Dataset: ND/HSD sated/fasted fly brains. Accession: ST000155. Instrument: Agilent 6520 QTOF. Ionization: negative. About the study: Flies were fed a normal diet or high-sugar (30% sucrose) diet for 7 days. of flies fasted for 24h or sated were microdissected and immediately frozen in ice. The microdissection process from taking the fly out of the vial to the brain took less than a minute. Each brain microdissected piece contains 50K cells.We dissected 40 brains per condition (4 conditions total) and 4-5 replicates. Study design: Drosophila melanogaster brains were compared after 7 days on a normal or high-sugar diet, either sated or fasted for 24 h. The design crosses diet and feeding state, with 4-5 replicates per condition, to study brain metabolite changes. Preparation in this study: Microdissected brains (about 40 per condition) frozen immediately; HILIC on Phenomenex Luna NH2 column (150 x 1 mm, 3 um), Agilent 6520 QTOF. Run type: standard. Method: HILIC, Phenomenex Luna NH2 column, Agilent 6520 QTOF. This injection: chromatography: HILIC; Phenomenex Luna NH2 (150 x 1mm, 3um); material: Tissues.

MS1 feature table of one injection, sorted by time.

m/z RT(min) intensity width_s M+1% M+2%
438.967 19.27 7.7e2 10 - -
138.937 19.27 7.6e2 11 - -
356.991 19.29 1.3e3 8 - -
318.889 19.29 9.1e2 15 - -
364.894 19.29 6.8e2 5 - -
486.845 19.29 5.3e2 8 - -
410.868 19.29 5.3e2 8 - -
504.858 19.30 1.2e3 15 - -
118.945 19.30 9.7e2 7 - -
452.879 19.30 9.6e2 7 - -
428.873 19.30 9.5e2 12 - -
656.804 19.30 5.2e2 8 - -
312.907 19.32 1.3e3 11 34 47
350.900 19.32 1.2e3 11 - -
334.864 19.32 1.1e3 10 - -
430.836 19.32 1.0e3 21 - -
290.871 19.32 7.8e2 4 - -
434.863 19.32 7.5e2 7 - -
372.866 19.32 7.3e2 18 - -
353.859 19.32 6.2e2 11 - -
208.071 19.32 5.2e2 12 - -
257.925 19.34 1.3e3 30 - -
292.089 19.34 7.3e2 6 - -
349.905 19.35 1.1e3 8 - -
270.936 19.35 9.0e2 5 - -
354.859 19.37 6.2e2 21 - -
259.921 19.39 1.3e3 14 - -
150.937 19.39 9.3e2 7 - -
143.108 19.39 8.0e2 30 - -
152.931 19.39 7.8e2 31 - -
580.811 19.39 7.5e2 15 - -
173.077 19.39 7.4e2 29 - -
197.960 19.39 7.3e2 7 - -
656.792 19.40 7.7e2 25 - -
364.889 19.40 6.4e2 16 - -
446.901 19.40 6.4e2 8 - -
522.889 19.42 1.0e3 9 - -
290.949 19.42 9.6e2 8 - -
368.929 19.42 9.2e2 9 - -
443.907 19.42 8.3e2 6 - -
176.929 19.42 7.7e2 18 - -
577.818 19.42 7.3e2 23 - -
115.004 19.42 6.5e2 12 - -
94.982 19.42 5.5e2 14 - -
445.905 19.44 9.8e2 10 - -
1030.012 19.44 9.3e2 35 - -
88.990 19.44 7.7e2 5 - -
371.869 19.44 7.7e2 17 - -
533.814 19.44 6.6e2 22 - -
340.931 19.44 6.2e2 10 - -
462.947 19.44 6.1e2 11 - -
254.962 19.44 6.0e2 9 - -
807.988 19.44 5.2e2 17 - -
380.909 19.45 8.7e2 19 - -
176.046 19.45 7.8e2 20 - -
94.984 19.45 6.1e2 6 - -
306.078 19.45 5.1e2 22 - -
272.882 19.47 6.9e2 11 - -
522.957 19.47 5.5e2 10 - -
248.974 19.49 1.3e3 16 - -
255.233 19.49 1.1e3 28 - -
552.819 19.49 9.9e2 14 40 -
134.974 19.49 7.6e2 23 - -
594.777 19.49 7.2e2 15 - -
579.813 19.50 9.1e2 13 49 -
283.264 19.50 7.1e2 27 - -
490.801 19.50 6.8e2 25 - -
254.906 19.50 6.5e2 17 - -
494.939 19.50 6.4e2 16 - -
612.783 19.50 5.9e2 10 - -
384.966 19.52 1.3e3 15 - -
458.830 19.52 8.9e2 14 - -
256.094 19.52 6.1e2 6 - -
306.991 19.52 5.8e2 12 - -
416.878 19.52 5.6e2 11 - -
312.896 19.54 1.1e3 9 - -
314.965 19.54 8.7e2 7 - -
404.939 19.54 7.2e2 13 - -
828.119 19.54 6.8e2 10 - -
888.122 19.54 6.0e2 9 - -
435.081 19.54 5.8e2 14 - -
691.975 19.55 1.1e3 42 - -
329.027 19.55 1.1e3 17 - -
536.805 19.55 1.0e3 13 - -
252.919 19.55 8.8e2 6 - -
792.136 19.55 7.8e2 8 37 -
844.086 19.55 6.5e2 8 - -
824.103 19.55 6.0e2 7 - -
823.110 19.57 1.0e3 9 - -
675.969 19.57 7.4e2 10 - -
59.015 19.57 7.3e2 32 - -
828.107 19.57 6.1e2 10 - -
672.981 19.59 1.2e3 8 - -
639.948 19.59 8.3e2 7 - -
137.936 19.59 8.0e2 38 - -
380.903 19.59 7.9e2 22 - -
516.027 19.59 7.7e2 7 - -
138.939 19.59 6.4e2 22 - -
174.057 19.59 5.4e2 8 - -
260.917 19.59 5.3e2 9 - -
